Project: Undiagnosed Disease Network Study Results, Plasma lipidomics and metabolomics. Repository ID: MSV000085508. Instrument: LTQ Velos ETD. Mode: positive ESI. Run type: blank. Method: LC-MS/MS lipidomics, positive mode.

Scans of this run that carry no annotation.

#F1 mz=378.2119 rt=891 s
[97.064,100%], [99.044,76%], [101.020,29%], [101.059,38%], [101.969,33%], [113.061,42%], [115.076,42%], [115.861,36%], [145.159,33%], [151.844,29%], [191.995,35%], [341.888,30%], [360.236,44%]

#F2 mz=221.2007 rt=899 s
[109.052,7%], [112.089,2%], [112.998,8%], [119.007,3%], [121.049,5%], [124.025,4%], [125.088,3%], [126.902,4%], [133.072,6%], [137.070,9%], [145.173,2%], [147.193,6%], [150.093,4%], [151.119,5%], [158.090,2%], [161.117,16%], [161.911,5%], [163.009,25%], [164.031,5%], [165.078,6%], [175.050,28%], [177.185,15%], [178.089,3%], [179.146,13%], [179.965,4%], [185.159,4%], [189.165,6%], [193.084,8%], [203.049,100%], [204.092,5%]

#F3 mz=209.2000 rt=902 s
[99.047,3%], [109.126,3%], [121.026,3%], [136.949,3%], [139.043,5%], [145.182,2%], [149.001,59%], [150.978,14%], [152.099,8%], [153.006,5%], [167.065,31%], [173.216,6%], [177.178,4%], [181.182,7%], [182.179,18%], [191.121,100%]

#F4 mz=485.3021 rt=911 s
[137.031,9%], [197.162,7%], [237.121,11%], [238.962,9%], [253.233,10%], [255.198,8%], [267.006,7%], [279.220,11%], [293.225,13%], [297.104,12%], [309.229,8%], [329.259,14%], [336.274,7%], [337.262,8%], [353.325,29%], [355.217,16%], [359.290,16%], [365.312,8%], [367.259,15%], [371.350,10%], [397.186,16%], [400.348,9%], [409.276,8%], [411.306,11%], [422.149,12%], [424.307,8%], [425.291,54%], [427.356,41%], [441.349,10%], [443.059,14%], [449.289,20%], [450.474,8%], [466.193,10%], [467.403,100%], [468.388,58%], [477.056,23%]

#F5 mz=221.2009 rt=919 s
[109.096,5%], [111.141,13%], [113.042,4%], [121.070,10%], [121.914,6%], [123.083,3%], [135.158,4%], [139.038,4%], [146.182,3%], [147.116,4%], [150.072,3%], [159.035,4%], [161.063,18%], [163.082,11%], [165.211,2%], [173.200,8%], [175.098,15%], [179.052,12%], [180.054,7%], [193.089,17%], [203.042,100%], [203.997,18%]

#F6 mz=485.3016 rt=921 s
[168.902,7%], [209.131,12%], [223.072,11%], [239.260,9%], [255.230,9%], [267.228,7%], [297.199,14%], [309.120,12%], [311.228,12%], [325.197,13%], [329.317,12%], [330.320,11%], [339.232,15%], [353.259,13%], [355.347,21%], [359.327,22%], [367.293,12%], [371.400,9%], [381.296,8%], [387.237,7%], [395.433,10%], [397.236,20%], [400.350,10%], [403.203,12%], [411.271,15%], [425.125,76%], [426.225,17%], [427.324,21%], [441.280,9%], [443.337,17%], [449.244,14%], [466.444,14%], [467.409,100%], [468.458,30%], [476.231,11%], [476.967,20%]

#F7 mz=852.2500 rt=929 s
[266.977,5%], [268.928,2%], [281.010,8%], [282.076,5%], [282.999,6%], [284.967,3%], [299.127,4%], [340.963,5%], [342.061,4%], [343.055,3%], [355.011,48%], [356.003,25%], [357.017,34%], [371.012,12%], [372.028,8%], [373.008,12%], [429.053,10%], [430.107,7%], [431.034,12%], [445.055,11%], [446.085,8%], [447.112,11%], [503.071,8%], [504.116,7%], [505.066,16%], [519.104,2%], [521.094,4%], [577.217,3%], [578.211,5%], [579.149,8%], [801.222,3%], [815.367,8%], [817.050,100%]

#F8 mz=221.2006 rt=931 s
[121.147,3%], [122.022,3%], [124.970,6%], [133.023,3%], [135.021,9%], [135.981,3%], [138.894,4%], [155.125,7%], [161.041,35%], [163.082,25%], [165.111,11%], [175.188,27%], [177.139,9%], [179.113,21%], [180.095,2%], [189.207,18%], [193.062,12%], [203.028,100%], [203.997,22%]

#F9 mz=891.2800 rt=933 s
[309.308,12%], [397.215,22%], [407.277,19%], [444.996,17%], [515.437,14%], [545.248,12%], [553.827,19%], [557.330,17%], [561.383,26%], [595.118,14%], [602.956,15%], [603.568,18%], [608.552,30%], [610.587,16%], [615.586,15%], [653.383,12%], [655.100,30%], [676.329,19%], [695.621,35%], [750.158,16%], [755.166,18%], [761.412,64%], [789.977,17%], [805.722,50%], [806.389,100%], [809.206,13%], [827.700,23%], [828.517,31%], [830.473,37%], [831.384,35%], [833.112,27%], [847.365,32%], [849.690,26%], [872.622,18%], [873.572,90%], [874.581,29%]

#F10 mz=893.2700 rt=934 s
[295.205,31%], [447.067,36%], [449.022,20%], [459.307,16%], [461.427,14%], [467.400,12%], [469.406,14%], [485.434,16%], [491.442,19%], [501.600,16%], [520.358,14%], [541.343,26%], [563.275,29%], [566.986,17%], [569.640,11%], [581.364,20%], [631.456,19%], [636.777,23%], [637.548,11%], [652.587,12%], [665.445,11%], [692.107,13%], [738.900,11%], [741.664,14%], [789.721,11%], [808.706,100%], [823.558,17%], [831.162,18%], [843.648,15%], [847.712,17%], [857.551,16%], [861.958,14%], [874.974,41%], [875.619,27%], [876.716,13%], [884.272,13%]

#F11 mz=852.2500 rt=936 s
[266.961,4%], [268.008,3%], [269.092,4%], [281.070,11%], [283.038,7%], [297.007,4%], [299.103,7%], [340.994,5%], [342.077,5%], [343.058,4%], [355.123,43%], [356.088,26%], [357.063,35%], [371.192,15%], [372.146,5%], [373.092,11%], [429.122,10%], [430.215,8%], [431.183,16%], [445.075,9%], [446.232,11%], [447.208,13%], [503.253,9%], [504.168,10%], [505.168,10%], [519.232,3%], [520.208,3%], [521.203,5%], [576.943,4%], [578.293,5%], [579.244,6%], [595.211,3%], [801.067,3%], [815.252,7%], [816.280,24%], [817.224,100%]

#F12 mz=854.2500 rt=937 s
[282.102,4%], [283.012,7%], [298.071,4%], [341.153,4%], [342.113,6%], [355.012,19%], [356.079,16%], [357.064,38%], [358.068,22%], [359.167,18%], [371.127,8%], [372.185,6%], [373.073,14%], [374.124,4%], [375.113,7%], [431.176,10%], [432.174,4%], [433.141,4%], [445.138,5%], [446.194,6%], [447.135,9%], [448.160,10%], [449.167,5%], [465.025,4%], [503.173,6%], [504.223,5%], [505.159,17%], [507.126,13%], [579.151,6%], [580.166,5%], [581.150,12%], [769.437,5%], [818.020,16%], [819.174,100%], [836.146,7%], [837.526,17%]

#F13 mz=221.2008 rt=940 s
[71.030,3%], [95.048,6%], [108.966,6%], [111.100,2%], [112.927,5%], [118.932,3%], [123.116,9%], [125.014,3%], [136.091,8%], [143.021,3%], [146.984,14%], [149.019,6%], [150.109,2%], [150.983,6%], [157.091,9%], [159.041,6%], [161.024,12%], [161.926,5%], [163.041,28%], [165.164,3%], [175.110,37%], [177.207,12%], [179.020,5%], [179.999,2%], [191.214,4%], [193.018,9%], [203.139,100%], [204.133,7%], [206.225,3%]

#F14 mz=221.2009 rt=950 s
[85.034,3%], [95.107,2%], [109.085,4%], [111.001,5%], [123.041,6%], [125.071,6%], [136.054,3%], [137.102,5%], [150.118,5%], [159.097,5%], [160.984,12%], [163.069,14%], [164.204,3%], [165.126,12%], [175.123,8%], [177.103,4%], [179.119,5%], [189.161,2%], [193.081,5%], [203.101,100%]

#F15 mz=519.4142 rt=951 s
[183.056,8%], [251.198,7%], [253.232,8%], [255.149,16%], [263.308,7%], [280.274,8%], [281.253,14%], [297.107,7%], [299.192,8%], [332.966,7%], [351.271,8%], [374.130,7%], [375.073,8%], [387.166,12%], [389.118,12%], [391.258,15%], [398.967,11%], [403.273,13%], [407.219,8%], [417.153,8%], [431.405,12%], [434.460,16%], [435.155,8%], [443.305,7%], [445.291,13%], [457.207,16%], [459.181,36%], [459.852,11%], [461.249,25%], [477.136,14%], [483.280,8%], [484.329,11%], [500.513,8%], [501.381,100%], [502.198,13%], [513.685,10%]

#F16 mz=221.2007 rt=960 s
[106.979,4%], [111.025,2%], [123.038,3%], [125.085,2%], [133.037,6%], [134.963,3%], [137.129,3%], [143.080,4%], [147.050,8%], [148.975,4%], [150.169,3%], [151.150,7%], [161.130,18%], [163.148,17%], [164.125,3%], [177.056,18%], [179.150,29%], [191.219,2%], [193.065,14%], [203.143,100%], [209.213,3%]

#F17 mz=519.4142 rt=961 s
[183.078,5%], [195.085,7%], [213.037,5%], [253.169,6%], [267.227,5%], [280.281,9%], [313.150,7%], [327.367,5%], [329.113,8%], [333.147,5%], [355.806,4%], [371.172,5%], [379.318,6%], [387.269,12%], [389.253,6%], [403.137,7%], [405.210,7%], [413.351,5%], [416.006,5%], [431.292,6%], [435.066,7%], [443.318,8%], [445.099,5%], [456.149,8%], [457.236,5%], [459.183,26%], [461.008,26%], [473.480,8%], [475.167,11%], [477.236,5%], [483.333,9%], [487.386,10%], [501.359,100%], [502.338,11%], [508.084,12%], [510.463,11%]

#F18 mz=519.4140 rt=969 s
[173.188,6%], [237.283,7%], [281.274,6%], [293.217,7%], [295.165,4%], [297.358,4%], [303.200,4%], [313.115,5%], [327.294,4%], [329.145,5%], [351.225,4%], [361.236,4%], [373.256,5%], [387.232,14%], [389.186,11%], [399.082,5%], [403.288,6%], [407.282,7%], [431.342,14%], [434.184,8%], [435.253,10%], [443.371,7%], [445.327,16%], [457.374,6%], [459.397,46%], [460.471,15%], [461.395,26%], [462.529,5%], [473.912,7%], [475.375,10%], [477.319,6%], [483.430,8%], [484.314,10%], [487.420,5%], [501.315,100%], [502.304,15%]

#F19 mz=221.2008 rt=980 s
[96.053,4%], [97.112,2%], [113.138,11%], [119.106,6%], [125.072,3%], [133.154,15%], [145.173,9%], [150.152,3%], [150.844,9%], [161.103,25%], [162.029,6%], [163.090,25%], [165.000,6%], [175.135,75%], [180.054,6%], [185.198,4%], [189.043,6%], [193.205,13%], [203.124,100%], [204.217,10%]

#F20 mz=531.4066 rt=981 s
[111.072,9%], [122.902,2%], [125.041,3%], [167.094,3%], [185.116,4%], [273.184,41%], [291.187,28%], [345.249,100%], [363.218,2%], [513.371,46%]

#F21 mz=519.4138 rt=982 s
[122.958,8%], [139.017,8%], [255.201,6%], [291.297,6%], [311.242,6%], [313.335,7%], [327.222,13%], [349.113,6%], [357.214,6%], [361.236,6%], [365.323,6%], [387.317,11%], [389.315,7%], [401.143,6%], [403.373,11%], [405.450,7%], [419.275,6%], [425.435,8%], [427.408,10%], [431.273,16%], [434.085,13%], [435.030,8%], [443.408,7%], [445.236,8%], [456.384,6%], [457.447,9%], [459.263,21%], [461.175,26%], [473.332,9%], [475.260,13%], [483.231,18%], [484.297,11%], [487.397,6%], [489.408,6%], [501.459,100%], [502.226,22%]

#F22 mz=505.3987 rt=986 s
[122.962,7%], [259.173,5%], [269.168,5%], [277.240,7%], [283.161,6%], [293.130,5%], [327.269,5%], [335.396,4%], [361.237,7%], [371.240,4%], [373.361,4%], [375.256,6%], [385.270,7%], [391.155,5%], [393.219,4%], [401.029,5%], [417.412,5%], [419.908,12%], [421.063,7%], [423.368,8%], [428.482,4%], [429.332,5%], [431.349,4%], [443.331,8%], [444.204,5%], [445.117,28%], [446.984,29%], [459.234,8%], [461.266,10%], [463.507,6%], [469.277,13%], [471.434,4%], [474.503,4%], [487.367,77%], [488.411,37%], [496.996,100%]

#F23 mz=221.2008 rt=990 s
[113.048,7%], [121.117,4%], [125.058,4%], [135.073,3%], [136.169,4%], [137.041,4%], [145.161,4%], [147.155,7%], [149.106,2%], [151.169,18%], [155.077,7%], [161.067,11%], [162.113,5%], [163.127,14%], [165.118,6%], [179.227,21%], [193.205,16%], [194.196,3%], [203.178,100%], [204.778,3%]

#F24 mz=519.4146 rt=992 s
[280.267,15%], [281.256,7%], [307.368,7%], [311.200,6%], [334.021,6%], [339.327,6%], [345.177,10%], [369.290,8%], [373.336,9%], [387.228,7%], [389.324,14%], [392.768,8%], [403.472,10%], [407.298,8%], [419.278,8%], [425.450,9%], [431.296,16%], [434.100,13%], [435.143,15%], [445.328,7%], [457.353,7%], [459.164,46%], [460.551,19%], [461.371,28%], [473.377,13%], [475.436,11%], [476.307,9%], [477.444,13%], [483.071,16%], [484.035,13%], [500.759,15%], [501.452,100%], [502.364,24%], [503.250,7%], [510.584,13%], [511.734,8%]

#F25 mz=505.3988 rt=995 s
[122.993,6%], [127.083,3%], [271.058,4%], [276.036,3%], [283.207,3%], [329.296,4%], [341.171,4%], [347.286,3%], [349.229,4%], [357.235,7%], [370.818,4%], [375.045,4%], [377.179,5%], [385.080,4%], [389.193,4%], [405.090,4%], [415.284,3%], [417.438,4%], [418.194,3%], [420.121,6%], [421.160,8%], [422.999,4%], [429.370,7%], [431.209,6%], [442.153,7%], [445.125,19%], [445.995,3%], [447.282,9%], [460.314,3%], [469.416,6%], [470.347,8%], [473.257,4%], [486.825,8%], [487.484,72%], [488.485,22%], [496.954,100%]

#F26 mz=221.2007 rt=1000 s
[109.124,9%], [111.129,2%], [113.137,9%], [118.066,2%], [123.021,10%], [125.021,7%], [133.053,4%], [135.011,3%], [137.063,3%], [159.110,8%], [161.007,16%], [163.118,19%], [165.080,4%], [175.150,19%], [177.050,4%], [179.156,22%], [193.140,10%], [203.136,100%], [204.178,15%]

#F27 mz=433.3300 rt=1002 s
[85.060,44%], [99.106,20%], [123.085,2%], [127.037,79%], [141.003,87%], [148.929,30%], [167.053,3%], [208.896,2%], [273.223,3%], [275.058,100%], [287.302,3%], [289.027,99%], [293.101,33%], [307.139,29%], [321.022,7%], [323.015,4%], [345.194,4%], [347.918,3%], [359.330,4%], [373.296,11%], [375.322,6%], [387.416,2%], [389.158,4%], [397.259,3%], [398.321,3%], [415.291,30%], [416.237,30%], [424.421,3%]

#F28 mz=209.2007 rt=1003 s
[100.139,4%], [121.134,2%], [124.070,8%], [135.171,3%], [139.089,7%], [148.977,41%], [150.111,3%], [151.071,7%], [152.131,12%], [153.117,10%], [163.059,16%], [166.964,19%], [177.145,6%], [181.232,9%], [191.054,100%], [192.228,8%]

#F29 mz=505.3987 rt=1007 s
[272.115,3%], [274.124,4%], [285.277,3%], [299.274,3%], [329.192,12%], [333.098,3%], [351.277,3%], [371.116,4%], [375.330,7%], [377.317,3%], [378.302,7%], [379.283,3%], [385.314,5%], [387.099,4%], [391.386,3%], [405.296,3%], [417.410,10%], [419.778,3%], [421.226,5%], [427.351,3%], [429.391,4%], [431.303,8%], [443.485,6%], [445.223,7%], [447.290,17%], [448.187,5%], [449.465,4%], [459.258,10%], [460.361,4%], [461.317,9%], [462.953,5%], [469.347,8%], [470.434,5%], [487.477,59%], [488.424,20%], [497.095,100%]

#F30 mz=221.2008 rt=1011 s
[109.066,8%], [113.076,6%], [121.109,9%], [125.047,9%], [133.149,10%], [135.017,3%], [135.911,3%], [137.060,4%], [137.982,2%], [147.120,15%], [149.142,9%], [161.024,14%], [162.001,9%], [163.191,15%], [165.130,20%], [175.167,15%], [179.133,23%], [193.189,15%], [203.133,100%], [204.112,7%]

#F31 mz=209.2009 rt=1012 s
[100.129,2%], [113.094,3%], [121.090,3%], [123.074,5%], [135.101,2%], [149.075,46%], [151.182,9%], [152.183,10%], [153.101,7%], [163.105,15%], [166.144,6%], [167.062,49%], [177.188,6%], [181.145,7%], [182.208,11%], [191.047,100%], [192.162,7%]

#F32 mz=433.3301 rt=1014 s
[85.068,49%], [99.014,23%], [122.997,2%], [127.025,77%], [141.043,83%], [149.020,28%], [167.112,2%], [273.123,3%], [275.065,100%], [289.075,86%], [293.144,27%], [303.296,2%], [307.153,20%], [319.148,2%], [320.933,6%], [322.922,4%], [370.977,3%], [373.237,5%], [375.240,4%], [387.321,2%], [389.302,4%], [397.263,6%], [398.186,4%], [415.287,22%], [416.320,25%]

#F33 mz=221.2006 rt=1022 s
[97.084,3%], [113.026,16%], [115.105,3%], [125.040,3%], [133.132,3%], [135.123,3%], [136.163,6%], [137.090,10%], [147.062,4%], [149.055,7%], [151.005,4%], [159.157,12%], [161.046,20%], [161.960,2%], [163.102,16%], [164.183,2%], [164.964,6%], [175.142,23%], [177.069,17%], [179.152,8%], [180.090,3%], [189.084,8%], [193.133,9%], [203.113,100%], [204.206,8%]

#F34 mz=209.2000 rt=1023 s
[99.082,3%], [113.089,2%], [123.071,2%], [125.071,2%], [135.123,5%], [139.103,8%], [145.097,3%], [149.058,51%], [151.052,9%], [152.106,16%], [153.191,14%], [163.081,12%], [166.197,5%], [167.117,31%], [173.180,5%], [179.054,3%], [181.132,3%], [182.221,22%], [191.131,100%], [192.070,4%]

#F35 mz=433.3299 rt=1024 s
[85.115,50%], [123.038,3%], [127.053,95%], [136.963,2%], [141.065,87%], [148.951,34%], [167.116,3%], [211.117,2%], [271.174,2%], [275.076,98%], [287.244,5%], [289.092,100%], [293.149,34%], [302.195,2%], [307.160,28%], [321.046,8%], [323.098,4%], [331.246,3%], [333.307,2%], [345.319,6%], [373.089,7%], [374.083,3%], [375.249,5%], [387.365,3%], [389.189,3%], [397.362,9%], [404.714,2%], [415.406,30%], [416.293,27%], [425.004,3%]

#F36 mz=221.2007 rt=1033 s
[109.011,3%], [111.087,4%], [113.101,4%], [125.084,5%], [133.160,5%], [136.921,6%], [150.004,5%], [151.130,5%], [162.080,3%], [163.108,7%], [175.120,30%], [177.074,5%], [193.147,14%], [203.142,100%]

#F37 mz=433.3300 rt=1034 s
[83.110,4%], [99.027,18%], [113.067,3%], [127.081,63%], [141.014,95%], [148.916,31%], [167.136,3%], [211.055,3%], [275.059,100%], [283.229,3%], [286.790,2%], [289.046,98%], [293.211,29%], [303.228,2%], [307.158,31%], [321.020,9%], [322.889,5%], [345.197,6%], [373.157,9%], [375.066,6%], [379.324,2%], [389.337,3%], [397.324,3%], [415.299,23%], [416.263,27%]

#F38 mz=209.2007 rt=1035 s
[110.133,4%], [111.058,3%], [121.118,4%], [123.046,5%], [125.087,3%], [139.113,6%], [147.042,3%], [148.971,38%], [149.884,7%], [151.200,8%], [152.185,5%], [153.159,6%], [163.139,9%], [165.149,2%], [167.181,31%], [177.150,3%], [182.194,19%], [182.912,2%], [191.157,100%], [192.095,9%], [193.045,4%]

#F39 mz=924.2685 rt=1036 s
[104.113,2%], [149.045,18%], [207.031,3%], [221.084,7%], [223.063,15%], [225.044,12%], [266.999,13%], [268.979,3%], [281.051,29%], [285.010,36%], [299.061,30%], [341.018,42%], [348.787,2%], [355.070,100%], [359.029,43%], [371.101,5%], [399.043,2%], [415.038,7%], [429.087,13%], [438.507,2%], [438.822,2%], [461.971,2%], [490.095,2%], [590.479,2%], [719.434,2%]

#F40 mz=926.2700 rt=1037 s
[128.033,5%], [147.064,7%], [149.044,21%], [197.071,6%], [223.065,13%], [223.141,6%], [225.044,11%], [226.849,6%], [267.001,11%], [268.995,9%], [271.882,6%], [273.142,7%], [281.051,25%], [283.046,10%], [285.009,42%], [286.010,14%], [287.004,11%], [299.063,27%], [310.093,7%], [341.017,32%], [342.022,9%], [343.017,17%], [355.069,100%], [356.071,47%], [357.068,47%], [359.028,31%], [360.030,18%], [361.026,24%], [396.084,6%], [429.085,7%], [506.267,6%], [678.320,7%], [841.777,7%], [887.509,6%]
